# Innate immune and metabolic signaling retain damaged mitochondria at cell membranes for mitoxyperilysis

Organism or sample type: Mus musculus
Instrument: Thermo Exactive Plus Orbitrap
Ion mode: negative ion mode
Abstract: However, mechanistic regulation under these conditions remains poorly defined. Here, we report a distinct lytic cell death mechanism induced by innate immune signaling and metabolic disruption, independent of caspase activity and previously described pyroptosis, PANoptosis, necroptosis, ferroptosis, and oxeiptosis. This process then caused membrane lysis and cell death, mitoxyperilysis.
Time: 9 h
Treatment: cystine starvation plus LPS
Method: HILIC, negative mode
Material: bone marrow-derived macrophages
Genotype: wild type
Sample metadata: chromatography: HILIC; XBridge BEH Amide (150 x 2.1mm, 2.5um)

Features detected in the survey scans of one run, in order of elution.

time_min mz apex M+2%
13.74 350.1849 3.4e4 -
13.74 127.8974 3.1e4 -
13.78 72.9427 6.2e5 -
13.78 266.0892 3.1e5 -
13.78 128.9992 1.3e5 -
13.78 130.9962 9.6e4 -
13.78 304.0627 7.1e4 -
13.78 366.1460 6.3e4 -
13.83 70.9457 7.4e5 -
13.83 150.0421 1.7e5 -
13.83 402.1225 6.6e4 -
13.87 695.3348 3.9e4 -
13.91 334.1771 4.7e4 -
13.95 166.8338 5.0e5 -
13.95 140.9759 2.9e5 -
13.95 89.9695 2.0e5 -
13.95 299.1165 1.5e5 32
13.95 264.1371 4.2e4 -
13.95 838.0102 3.9e4 -
13.95 730.5038 3.6e4 -
13.95 232.9751 3.2e4 -
13.95 696.6664 3.0e4 -
13.99 142.9729 3.1e5 -
13.99 87.9725 3.0e5 -
13.99 338.1275 2.9e5 37
13.99 329.1272 2.3e5 39
13.99 144.9699 8.7e4 -
13.99 191.8165 7.5e4 -
13.99 850.9607 6.9e4 -
13.99 197.9731 6.9e4 -
13.99 326.2085 3.1e4 -
14.03 236.0788 9.2e5 -
14.03 851.9682 3.1e5 -
14.03 837.9529 1.3e5 -
14.03 192.0527 1.2e5 -
14.03 193.8134 1.0e5 -
14.03 702.8774 9.0e4 -
14.07 838.9604 2.5e5 -
14.07 810.9279 1.8e5 -
14.07 824.9435 9.3e4 -
